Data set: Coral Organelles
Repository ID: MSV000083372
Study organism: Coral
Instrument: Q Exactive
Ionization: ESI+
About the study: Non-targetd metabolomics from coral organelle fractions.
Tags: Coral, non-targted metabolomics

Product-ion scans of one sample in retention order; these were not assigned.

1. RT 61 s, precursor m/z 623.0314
(269.9335 | 61)|(287.9435 | 53)|(289.9425 | 93)|(290.9272 | 41)|(291.9352 | 56)|(311.9473 | 40)|(329.9542 | 44)|(331.9512 | 124)|(333.9474 | 41)|(351.9559 | 106)|(352.9429 | 47)|(353.9489 | 52)|(373.9620 | 40)|(393.9675 | 212)|(411.9802 | 38)|(413.9742 | 149)|(415.9730 | 136)|(416.9666 | 36)|(455.9865 | 207)|(457.9796 | 68)|(475.9915 | 226)|(477.9893 | 394)|(478.9890 | 44)|(540.0045 | 999)|(541.0083 | 116)|(558.0162 | 272)|(559.0215 | 41)|(623.0322 | 881)

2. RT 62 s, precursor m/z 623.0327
(125.9897 | 49)|(245.9350 | 34)|(269.9404 | 39)|(287.9471 | 40)|(289.9424 | 64)|(290.9310 | 45)|(291.9391 | 39)|(311.9489 | 42)|(329.9576 | 48)|(331.9538 | 92)|(351.9593 | 85)|(353.9551 | 45)|(393.9730 | 213)|(395.9699 | 48)|(411.9803 | 36)|(413.9785 | 145)|(414.9731 | 37)|(415.9743 | 137)|(416.9579 | 37)|(455.9919 | 204)|(457.9876 | 63)|(475.9966 | 209)|(477.9940 | 362)|(478.9888 | 58)|(540.0121 | 999)|(541.0204 | 121)|(558.0233 | 325)|(623.0384 | 855)

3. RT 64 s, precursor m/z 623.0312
(125.9917 | 41)|(287.9471 | 38)|(289.9436 | 66)|(290.9264 | 35)|(291.9362 | 35)|(329.9579 | 45)|(331.9539 | 101)|(333.9486 | 40)|(351.9590 | 79)|(353.9516 | 51)|(393.9701 | 217)|(395.9644 | 44)|(413.9775 | 168)|(415.9735 | 133)|(455.9861 | 190)|(457.9835 | 61)|(475.9941 | 232)|(477.9889 | 391)|(478.9864 | 40)|(540.0070 | 999)|(541.0088 | 108)|(558.0166 | 333)|(559.0207 | 37)|(623.0328 | 958)

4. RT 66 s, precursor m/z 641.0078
(328.9879 | 76)|(415.9714 | 92)|(517.9922 | 84)|(520.9204 | 73)|(534.9200 | 73)|(582.0309 | 128)|(602.0307 | 999)|(603.0502 | 189)|(604.0448 | 94)|(615.9759 | 74)|(637.9836 | 77)

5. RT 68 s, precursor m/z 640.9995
(329.0710 | 76)|(518.0341 | 85)|(540.0117 | 64)|(562.0178 | 90)|(582.0084 | 97)|(602.0280 | 999)|(603.0252 | 255)|(622.0268 | 92)|(641.0059 | 99)

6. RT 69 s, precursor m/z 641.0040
(268.9935 | 67)|(287.9656 | 69)|(309.0851 | 84)|(391.9787 | 77)|(455.9737 | 68)|(456.9673 | 71)|(517.9832 | 97)|(518.9962 | 73)|(519.9897 | 122)|(540.0106 | 127)|(541.9761 | 81)|(542.1243 | 73)|(561.9625 | 64)|(581.3553 | 75)|(582.0197 | 91)|(602.0251 | 999)|(602.9833 | 65)|(603.0248 | 234)|(604.0201 | 99)|(641.0043 | 207)

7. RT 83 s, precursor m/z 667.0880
(306.9208 | 39)|(476.0047 | 47)|(477.9946 | 87)|(479.0116 | 44)|(540.0105 | 152)|(602.0272 | 103)|(622.0393 | 999)|(623.0332 | 187)

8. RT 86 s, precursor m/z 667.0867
(395.9634 | 35)|(477.9866 | 52)|(539.9980 | 103)|(602.0117 | 39)|(622.0273 | 999)|(623.0344 | 152)|(624.0316 | 41)

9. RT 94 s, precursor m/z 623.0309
(125.9904 | 39)|(269.9373 | 39)|(287.9468 | 45)|(289.9420 | 66)|(291.9398 | 39)|(309.9512 | 42)|(329.9597 | 36)|(331.9554 | 124)|(333.9499 | 43)|(349.9662 | 46)|(351.9607 | 88)|(353.9539 | 57)|(373.9638 | 40)|(393.9730 | 241)|(395.9670 | 49)|(413.9785 | 152)|(415.9743 | 172)|(455.9892 | 203)|(457.9844 | 62)|(475.9961 | 243)|(477.9930 | 387)|(478.9905 | 35)|(540.0101 | 999)|(541.0122 | 127)|(558.0223 | 342)|(559.0243 | 44)|(623.0383 | 877)

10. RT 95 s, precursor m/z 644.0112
(212.9241 | 54)|(245.9409 | 69)|(291.9730 | 50)|(331.9569 | 62)|(340.9632 | 51)|(490.0093 | 56)|(516.8281 | 66)|(519.9998 | 58)|(538.0032 | 118)|(542.0051 | 68)|(562.0012 | 155)|(582.0071 | 73)|(601.6863 | 53)|(602.0250 | 999)|(603.0264 | 74)|(617.9657 | 52)|(638.0031 | 51)|(639.9847 | 57)|(640.9913 | 55)|(641.9938 | 83)|(644.0112 | 570)

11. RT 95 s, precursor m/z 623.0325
(287.9494 | 36)|(289.9423 | 61)|(291.9380 | 36)|(331.9533 | 101)|(333.9477 | 40)|(351.9605 | 81)|(353.9525 | 55)|(373.9632 | 50)|(393.9709 | 223)|(413.9771 | 156)|(415.9716 | 138)|(455.9879 | 190)|(457.9839 | 58)|(475.9946 | 226)|(477.9897 | 424)|(478.9897 | 53)|(540.0061 | 977)|(541.0111 | 122)|(558.0178 | 375)|(559.0151 | 41)|(623.0327 | 999)

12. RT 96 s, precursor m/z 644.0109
(101.9939 | 78)|(175.1109 | 63)|(182.9655 | 66)|(222.9042 | 61)|(262.8400 | 63)|(289.9554 | 57)|(290.9227 | 87)|(393.9687 | 156)|(397.9528 | 65)|(455.9885 | 112)|(495.9952 | 62)|(518.0209 | 61)|(520.0015 | 79)|(538.0095 | 87)|(540.0003 | 76)|(562.0117 | 97)|(582.0134 | 116)|(599.9369 | 58)|(602.0287 | 999)|(603.0314 | 260)|(604.0242 | 110)|(605.4204 | 57)|(622.0374 | 88)|(637.9844 | 71)|(639.9772 | 65)|(640.9916 | 59)|(641.4904 | 57)|(644.0111 | 439)

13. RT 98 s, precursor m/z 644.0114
(202.1154 | 45)|(310.9989 | 62)|(371.9774 | 48)|(372.0123 | 50)|(378.8947 | 47)|(414.9603 | 48)|(518.0005 | 83)|(523.0055 | 50)|(538.0235 | 50)|(540.0188 | 40)|(542.0021 | 54)|(562.0074 | 52)|(581.9446 | 46)|(582.0215 | 153)|(584.0115 | 41)|(602.0264 | 999)|(603.0385 | 101)|(604.0543 | 45)|(617.9749 | 48)|(619.9651 | 41)|(620.0149 | 41)|(622.0034 | 45)|(637.9652 | 63)|(639.8653 | 43)|(641.5012 | 54)|(644.0211 | 420)

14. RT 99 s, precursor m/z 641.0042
(105.1301 | 41)|(393.9399 | 32)|(449.3136 | 38)|(517.9968 | 78)|(539.9982 | 67)|(562.0037 | 62)|(601.9232 | 43)|(602.0219 | 999)|(603.0276 | 156)|(604.0295 | 44)|(619.9633 | 41)|(622.0291 | 60)|(638.0050 | 31)|(641.0049 | 157)

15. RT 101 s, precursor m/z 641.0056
(310.9705 | 49)|(455.9848 | 46)|(518.0003 | 75)|(540.0101 | 58)|(550.9276 | 48)|(582.0203 | 100)|(601.8678 | 45)|(602.0255 | 999)|(603.0267 | 176)

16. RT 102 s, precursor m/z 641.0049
(100.0834 | 51)|(269.0226 | 39)|(282.9707 | 40)|(312.9312 | 42)|(331.9213 | 49)|(352.9627 | 40)|(455.9133 | 45)|(455.9845 | 98)|(457.9818 | 43)|(518.0058 | 118)|(521.9810 | 40)|(537.9990 | 51)|(539.9949 | 85)|(569.9977 | 37)|(581.8973 | 38)|(601.9066 | 77)|(602.0243 | 999)|(603.0408 | 140)|(604.0172 | 48)|(611.9214 | 39)|(622.0094 | 44)|(631.0164 | 37)|(637.9805 | 40)|(639.3970 | 37)|(641.0117 | 93)

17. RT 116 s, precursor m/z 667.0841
(131.9581 | 47)|(348.8431 | 32)|(373.0208 | 35)|(537.7922 | 33)|(540.0062 | 164)|(558.0134 | 45)|(593.2947 | 32)|(602.0235 | 40)|(621.8700 | 34)|(621.9467 | 98)|(622.0298 | 999)|(623.0325 | 107)|(623.0510 | 107)

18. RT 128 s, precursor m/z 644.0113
(156.0995 | 65)|(184.9747 | 54)|(204.9756 | 62)|(207.9540 | 72)|(212.8958 | 63)|(315.0449 | 61)|(359.9401 | 77)|(435.9944 | 66)|(475.9338 | 68)|(479.9907 | 58)|(488.8136 | 62)|(501.9882 | 60)|(523.0058 | 65)|(540.0154 | 67)|(562.0088 | 113)|(582.0123 | 254)|(599.2100 | 56)|(602.0252 | 999)|(603.0272 | 181)|(617.9669 | 95)|(622.0198 | 67)|(637.9792 | 72)|(642.3588 | 68)|(644.0081 | 673)

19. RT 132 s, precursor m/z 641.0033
(265.0726 | 44)|(291.9315 | 40)|(353.0197 | 34)|(407.9533 | 37)|(456.9875 | 34)|(477.9896 | 33)|(496.9812 | 39)|(498.0465 | 33)|(498.9594 | 40)|(539.9531 | 39)|(539.9873 | 36)|(540.0270 | 43)|(558.0147 | 47)|(561.9411 | 38)|(562.0060 | 50)|(582.0185 | 71)|(601.8870 | 34)|(602.0234 | 999)|(602.9791 | 44)|(603.0273 | 64)|(622.0396 | 44)|(623.0386 | 41)|(637.9913 | 39)

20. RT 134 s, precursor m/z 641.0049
(290.0090 | 33)|(292.9143 | 34)|(455.9901 | 48)|(517.9778 | 50)|(519.9982 | 43)|(540.0045 | 84)|(562.0106 | 37)|(582.0077 | 71)|(601.8761 | 45)|(602.0262 | 999)|(603.0266 | 194)|(604.0311 | 37)|(637.9689 | 47)|(640.9980 | 101)

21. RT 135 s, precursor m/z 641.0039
(98.9862 | 45)|(290.9749 | 43)|(319.0004 | 34)|(339.9316 | 35)|(352.9501 | 34)|(455.9971 | 82)|(538.0099 | 75)|(539.9415 | 37)|(540.0035 | 76)|(582.0202 | 170)|(601.9258 | 77)|(602.0249 | 999)|(603.0267 | 150)|(604.0331 | 75)|(622.0295 | 43)|(641.0027 | 65)

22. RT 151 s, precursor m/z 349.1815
(143.1094 | 51)|(150.0930 | 46)|(177.0350 | 49)|(182.8822 | 50)|(227.0721 | 49)|(245.9405 | 48)|(247.9317 | 65)|(258.9351 | 51)|(265.9380 | 55)|(286.1460 | 63)|(316.2119 | 64)|(331.9583 | 77)|(349.1783 | 999)

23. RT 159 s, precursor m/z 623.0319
(269.9390 | 39)|(287.9482 | 48)|(289.9442 | 111)|(290.9274 | 53)|(291.9383 | 49)|(329.9593 | 55)|(331.9547 | 124)|(333.9513 | 49)|(349.9669 | 38)|(351.9623 | 92)|(352.9471 | 43)|(353.9584 | 54)|(373.9639 | 60)|(391.9784 | 48)|(393.9705 | 262)|(395.9669 | 44)|(413.9756 | 176)|(415.9711 | 136)|(455.9888 | 233)|(457.9829 | 83)|(475.9957 | 274)|(477.9896 | 442)|(478.9801 | 67)|(540.0057 | 999)|(541.0108 | 108)|(558.0160 | 346)|(559.0167 | 41)|(623.0279 | 943)

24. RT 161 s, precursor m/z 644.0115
(127.9913 | 55)|(163.0957 | 67)|(184.9694 | 89)|(205.9820 | 53)|(221.1222 | 69)|(241.9716 | 60)|(314.9463 | 54)|(376.9811 | 62)|(414.9648 | 84)|(438.1994 | 68)|(455.9645 | 75)|(459.7097 | 56)|(466.8354 | 65)|(501.9884 | 71)|(502.9753 | 67)|(518.0085 | 129)|(519.9955 | 68)|(538.0192 | 60)|(540.0030 | 169)|(582.0153 | 297)|(583.0144 | 96)|(601.9694 | 67)|(602.0229 | 999)|(602.9627 | 56)|(603.0207 | 189)|(617.9706 | 56)|(639.9800 | 98)|(644.0076 | 405)

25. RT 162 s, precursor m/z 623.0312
(125.9907 | 44)|(269.9361 | 49)|(287.9447 | 47)|(289.9425 | 69)|(290.9280 | 47)|(291.9394 | 32)|(311.9476 | 41)|(329.9565 | 38)|(331.9527 | 123)|(333.9475 | 40)|(349.9606 | 39)|(351.9578 | 84)|(353.9528 | 39)|(373.9633 | 53)|(393.9698 | 215)|(395.9623 | 35)|(413.9748 | 166)|(415.9722 | 136)|(455.9860 | 203)|(457.9821 | 68)|(475.9930 | 253)|(477.9880 | 394)|(478.9874 | 44)|(540.0050 | 999)|(541.0097 | 96)|(558.0145 | 336)|(559.0181 | 41)|(623.0310 | 866)

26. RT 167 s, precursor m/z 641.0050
(128.0727 | 41)|(249.1567 | 58)|(314.0358 | 41)|(372.9456 | 47)|(393.9773 | 51)|(421.7426 | 40)|(435.0922 | 46)|(442.8037 | 39)|(455.9911 | 77)|(507.7688 | 43)|(518.0101 | 55)|(519.9899 | 51)|(540.0099 | 73)|(582.0206 | 95)|(601.8583 | 53)|(602.0259 | 999)|(602.9641 | 45)|(603.0109 | 106)|(603.0422 | 129)|(604.0359 | 114)|(622.0227 | 51)|(629.3918 | 39)|(637.9534 | 44)|(638.3125 | 50)|(638.3677 | 77)|(639.3638 | 111)|(641.0000 | 134)

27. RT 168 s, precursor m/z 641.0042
(146.9956 | 39)|(207.1194 | 39)|(274.1587 | 45)|(280.1767 | 38)|(298.9590 | 41)|(300.9787 | 50)|(323.1269 | 42)|(330.9997 | 44)|(334.2121 | 51)|(455.0063 | 54)|(517.9967 | 67)|(536.1504 | 44)|(539.1705 | 39)|(540.0001 | 76)|(582.0100 | 60)|(586.3122 | 39)|(602.0250 | 999)|(602.9473 | 39)|(603.0059 | 116)|(616.8089 | 39)|(624.3613 | 38)|(637.3912 | 39)|(638.3419 | 108)|(638.4035 | 39)|(639.3553 | 40)|(641.0068 | 146)

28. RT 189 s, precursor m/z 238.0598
(98.9787 | 62)|(116.9847 | 48)|(117.0617 | 32)|(134.9958 | 55)|(159.0656 | 999)|(160.0686 | 142)|(173.0126 | 37)|(177.0098 | 50)|(181.0493 | 88)|(191.0203 | 57)|(195.0248 | 32)|(220.0936 | 32)|(233.0352 | 33)

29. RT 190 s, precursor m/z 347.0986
(99.0426 | 64)|(117.0563 | 112)|(132.0945 | 47)|(159.0646 | 999)|(160.0693 | 149)|(161.0727 | 42)|(163.0177 | 51)|(190.9237 | 44)|(195.0214 | 40)|(257.0370 | 61)|(258.9424 | 36)|(262.1046 | 37)|(317.0525 | 170)|(335.0688 | 114)

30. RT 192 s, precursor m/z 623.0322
(125.9914 | 50)|(245.9347 | 46)|(269.9344 | 55)|(287.9465 | 67)|(289.9425 | 107)|(290.9232 | 56)|(311.9474 | 50)|(329.9537 | 53)|(331.9514 | 165)|(333.9484 | 52)|(351.9572 | 127)|(352.9429 | 49)|(353.9523 | 62)|(373.9615 | 44)|(393.9666 | 289)|(395.9651 | 54)|(413.9743 | 169)|(415.9692 | 166)|(455.9840 | 248)|(457.9752 | 57)|(475.9896 | 285)|(477.9836 | 417)|(478.9869 | 58)|(540.0003 | 999)|(541.0002 | 144)|(558.0105 | 358)|(559.0096 | 54)|(623.0239 | 943)

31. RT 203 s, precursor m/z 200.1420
(143.0732 | 85)|(157.0869 | 158)|(158.0981 | 40)|(170.0958 | 999)|(171.1038 | 512)|(172.1074 | 46)|(175.0600 | 92)|(184.1113 | 34)|(200.1421 | 986)

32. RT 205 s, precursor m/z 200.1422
(143.0732 | 121)|(157.0906 | 103)|(158.0587 | 39)|(170.0966 | 999)|(171.1038 | 440)|(172.1082 | 105)|(175.0630 | 104)|(200.1431 | 987)

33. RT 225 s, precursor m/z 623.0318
(125.9912 | 35)|(289.9411 | 68)|(290.9244 | 36)|(291.9364 | 52)|(329.9550 | 36)|(331.9526 | 132)|(333.9471 | 44)|(351.9582 | 93)|(353.9543 | 56)|(373.9638 | 39)|(393.9688 | 264)|(395.9659 | 46)|(411.9802 | 35)|(413.9751 | 155)|(415.9704 | 157)|(416.9541 | 33)|(455.9853 | 224)|(457.9831 | 63)|(475.9932 | 219)|(477.9883 | 404)|(478.9890 | 50)|(540.0052 | 999)|(541.0066 | 132)|(558.0182 | 303)|(559.0207 | 32)|(623.0328 | 879)

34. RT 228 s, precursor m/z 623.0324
(125.9916 | 37)|(269.9370 | 45)|(287.9446 | 54)|(289.9437 | 80)|(290.9273 | 49)|(291.9387 | 36)|(311.9452 | 39)|(329.9569 | 53)|(331.9535 | 134)|(333.9490 | 52)|(349.9655 | 47)|(351.9590 | 100)|(353.9513 | 50)|(373.9645 | 58)|(393.9689 | 236)|(395.9671 | 54)|(413.9767 | 141)|(415.9697 | 150)|(455.9860 | 191)|(457.9836 | 73)|(475.9934 | 226)|(477.9862 | 420)|(478.9820 | 48)|(540.0054 | 999)|(541.0078 | 123)|(558.0165 | 362)|(559.0167 | 42)|(623.0312 | 883)

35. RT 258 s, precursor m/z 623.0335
(125.9918 | 38)|(269.9363 | 36)|(287.9470 | 55)|(289.9427 | 59)|(290.9293 | 38)|(291.9377 | 44)|(329.9585 | 37)|(331.9533 | 137)|(351.9576 | 95)|(352.9456 | 38)|(353.9540 | 57)|(373.9641 | 47)|(391.9761 | 35)|(393.9691 | 239)|(395.9679 | 50)|(411.9811 | 41)|(413.9755 | 150)|(415.9728 | 145)|(455.9876 | 205)|(457.9832 | 64)|(475.9930 | 252)|(477.9882 | 380)|(478.9836 | 55)|(540.0055 | 999)|(541.0093 | 113)|(558.0156 | 356)|(559.0165 | 32)|(623.0315 | 843)

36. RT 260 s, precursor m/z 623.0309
(125.9927 | 35)|(269.9337 | 62)|(287.9456 | 40)|(289.9419 | 67)|(290.9306 | 49)|(291.9363 | 48)|(309.9500 | 37)|(329.9565 | 41)|(331.9539 | 141)|(351.9570 | 88)|(352.9442 | 43)|(353.9573 | 53)|(373.9629 | 48)|(393.9703 | 255)|(395.9697 | 53)|(413.9767 | 166)|(414.9646 | 38)|(415.9708 | 150)|(455.9890 | 210)|(457.9816 | 52)|(475.9943 | 209)|(477.9900 | 372)|(478.9894 | 49)|(540.0094 | 999)|(541.0074 | 131)|(558.0193 | 375)|(559.0237 | 52)|(623.0369 | 816)

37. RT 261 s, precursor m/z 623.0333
(125.9915 | 43)|(269.9356 | 52)|(274.9305 | 41)|(287.9453 | 59)|(289.9418 | 68)|(290.9283 | 53)|(291.9370 | 42)|(311.9461 | 45)|(329.9554 | 45)|(331.9529 | 136)|(333.9494 | 48)|(349.9627 | 42)|(351.9593 | 85)|(353.9537 | 48)|(393.9685 | 273)|(395.9653 | 55)|(413.9759 | 157)|(415.9714 | 149)|(455.9866 | 245)|(457.9820 | 83)|(475.9928 | 252)|(477.9884 | 420)|(478.9894 | 43)|(540.0060 | 999)|(541.0096 | 140)|(558.0158 | 342)|(559.0179 | 40)|(623.0320 | 854)

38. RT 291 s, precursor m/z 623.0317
(204.9731 | 40)|(287.9457 | 45)|(289.9455 | 74)|(290.9266 | 44)|(291.9382 | 40)|(311.9491 | 37)|(331.9531 | 110)|(333.9506 | 48)|(351.9585 | 80)|(353.9547 | 51)|(373.9625 | 45)|(391.9751 | 37)|(393.9686 | 237)|(395.9670 | 43)|(413.9767 | 143)|(415.9713 | 163)|(416.9588 | 37)|(455.9861 | 199)|(457.9800 | 78)|(475.9931 | 198)|(476.9941 | 36)|(477.9885 | 421)|(478.9869 | 45)|(540.0058 | 999)|(541.0079 | 128)|(558.0163 | 340)|(559.0203 | 39)|(623.0317 | 926)

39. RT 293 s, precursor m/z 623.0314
(125.9928 | 52)|(245.9325 | 36)|(267.9412 | 35)|(269.9388 | 51)|(274.9324 | 35)|(287.9456 | 43)|(289.9446 | 68)|(290.9278 | 38)|(291.9394 | 41)|(331.9538 | 128)|(333.9514 | 36)|(351.9581 | 79)|(352.9432 | 37)|(353.9529 | 41)|(373.9639 | 48)|(393.9697 | 229)|(395.9651 | 40)|(413.9763 | 125)|(415.9720 | 127)|(455.9865 | 183)|(457.9827 | 59)|(475.9942 | 207)|(477.9890 | 360)|(478.9917 | 44)|(540.0061 | 999)|(541.0076 | 120)|(558.0168 | 303)|(623.0316 | 878)

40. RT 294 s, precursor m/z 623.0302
(245.9341 | 34)|(269.9376 | 40)|(287.9460 | 48)|(289.9433 | 80)|(290.9258 | 55)|(291.9380 | 68)|(329.9540 | 44)|(331.9529 | 136)|(333.9464 | 46)|(351.9605 | 99)|(352.9465 | 53)|(353.9546 | 34)|(373.9638 | 34)|(391.9748 | 47)|(393.9704 | 241)|(413.9763 | 160)|(415.9724 | 150)|(416.9549 | 39)|(455.9854 | 180)|(457.9822 | 80)|(475.9932 | 219)|(477.9886 | 352)|(478.9970 | 46)|(540.0092 | 999)|(541.0111 | 126)|(558.0192 | 342)|(559.0178 | 53)|(623.0319 | 866)

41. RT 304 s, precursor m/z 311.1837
(107.0475 | 44)|(109.0692 | 39)|(111.0365 | 59)|(135.0471 | 76)|(137.0246 | 44)|(137.0969 | 44)|(145.0571 | 39)|(153.0576 | 140)|(155.1071 | 44)|(163.0377 | 75)|(181.0452 | 58)|(181.1220 | 80)|(187.1503 | 44)|(191.1072 | 274)|(195.1321 | 39)|(204.0670 | 44)|(209.1153 | 999)|(209.1992 | 49)|(210.1172 | 145)|(211.0575 | 44)|(237.1082 | 87)|(238.1101 | 52)|(254.0908 | 39)|(309.1294 | 39)

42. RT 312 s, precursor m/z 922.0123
(100.0755 | 39)|(138.0917 | 29)|(183.1003 | 27)|(241.0658 | 48)|(321.9255 | 29)|(440.0148 | 37)|(622.0560 | 30)|(638.9561 | 29)|(669.0122 | 33)|(695.9503 | 29)|(707.1063 | 36)|(839.8419 | 28)|(900.8028 | 36)|(922.0112 | 999)

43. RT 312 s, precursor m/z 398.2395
(115.9593 | 50)|(131.9785 | 40)|(133.9690 | 169)|(134.9744 | 45)|(143.0309 | 60)|(166.0381 | 53)|(172.1396 | 41)|(180.0875 | 42)|(189.0129 | 77)|(196.1056 | 49)|(201.1185 | 76)|(202.0522 | 55)|(216.0344 | 52)|(225.0882 | 41)|(229.1600 | 48)|(246.9154 | 40)|(267.1258 | 45)|(269.9834 | 44)|(297.9757 | 74)|(314.9851 | 43)|(331.2240 | 39)|(338.2011 | 44)|(341.0569 | 44)|(347.8971 | 41)|(373.9558 | 119)|(398.2375 | 999)

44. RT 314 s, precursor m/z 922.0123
(123.0582 | 45)|(151.0737 | 54)|(234.8579 | 45)|(236.1320 | 41)|(241.0728 | 48)|(243.1262 | 48)|(249.1881 | 43)|(267.1838 | 42)|(302.1038 | 40)|(302.1953 | 46)|(386.9663 | 41)|(554.8830 | 40)|(622.0087 | 42)|(677.9698 | 60)|(694.5889 | 57)|(905.3072 | 50)|(922.0135 | 999)

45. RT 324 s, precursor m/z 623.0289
(125.9928 | 42)|(248.9819 | 36)|(269.9362 | 90)|(287.9475 | 46)|(289.9418 | 100)|(290.9262 | 66)|(291.9349 | 49)|(329.9594 | 49)|(331.9512 | 115)|(333.9475 | 43)|(351.9581 | 89)|(353.9560 | 56)|(373.9655 | 41)|(391.9693 | 36)|(393.9681 | 237)|(395.9665 | 47)|(413.9754 | 167)|(414.9683 | 41)|(415.9707 | 151)|(455.9868 | 188)|(457.9794 | 63)|(475.9922 | 236)|(477.9876 | 430)|(478.9871 | 49)|(540.0040 | 999)|(541.0053 | 123)|(558.0139 | 300)|(623.0294 | 810)

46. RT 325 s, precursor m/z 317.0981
(109.1023 | 69)|(143.1602 | 60)|(149.0258 | 70)|(152.0346 | 71)|(152.9836 | 52)|(165.0042 | 68)|(172.0398 | 46)|(174.9006 | 51)|(186.1375 | 61)|(190.9631 | 49)|(199.1095 | 60)|(215.0925 | 46)|(229.0305 | 43)|(251.1096 | 99)|(256.2676 | 47)|(261.0361 | 136)|(262.0482 | 43)|(272.0366 | 50)|(312.9941 | 51)|(317.0952 | 999)

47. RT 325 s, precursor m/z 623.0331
(125.9909 | 38)|(204.9731 | 42)|(287.9427 | 39)|(289.9449 | 61)|(290.9263 | 42)|(329.9547 | 48)|(331.9504 | 132)|(333.9477 | 37)|(351.9550 | 95)|(352.9423 | 35)|(353.9518 | 51)|(373.9622 | 51)|(393.9666 | 231)|(395.9629 | 39)|(413.9740 | 136)|(415.9706 | 122)|(416.9593 | 40)|(455.9839 | 177)|(457.9766 | 60)|(475.9909 | 237)|(477.9856 | 390)|(478.9850 | 41)|(540.0037 | 999)|(541.0038 | 121)|(558.0125 | 285)|(559.0123 | 44)|(602.0186 | 37)|(623.0303 | 889)

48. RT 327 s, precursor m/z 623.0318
(125.9911 | 50)|(245.9372 | 43)|(269.9364 | 62)|(287.9458 | 54)|(289.9412 | 69)|(290.9258 | 53)|(291.9398 | 48)|(311.9469 | 42)|(329.9549 | 48)|(331.9521 | 152)|(333.9482 | 40)|(351.9593 | 143)|(353.9555 | 57)|(354.9378 | 38)|(373.9635 | 47)|(393.9690 | 301)|(395.9678 | 49)|(413.9747 | 187)|(415.9711 | 153)|(455.9861 | 222)|(457.9798 | 70)|(475.9934 | 253)|(477.9875 | 372)|(478.9912 | 48)|(540.0046 | 999)|(541.0063 | 122)|(558.0170 | 376)|(623.0319 | 916)

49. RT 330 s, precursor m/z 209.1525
(107.0488 | 79)|(107.0857 | 79)|(109.0794 | 50)|(119.0865 | 49)|(133.1021 | 145)|(149.0451 | 47)|(161.0136 | 49)|(166.0987 | 74)|(169.0835 | 49)|(172.0894 | 77)|(179.1081 | 86)|(194.1309 | 251)|(209.1532 | 999)

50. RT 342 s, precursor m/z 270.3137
(156.1720 | 37)|(158.1902 | 328)|(159.1951 | 32)|(270.3135 | 999)

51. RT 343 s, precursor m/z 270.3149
(156.1749 | 39)|(158.1889 | 386)|(159.1904 | 38)|(270.3129 | 999)
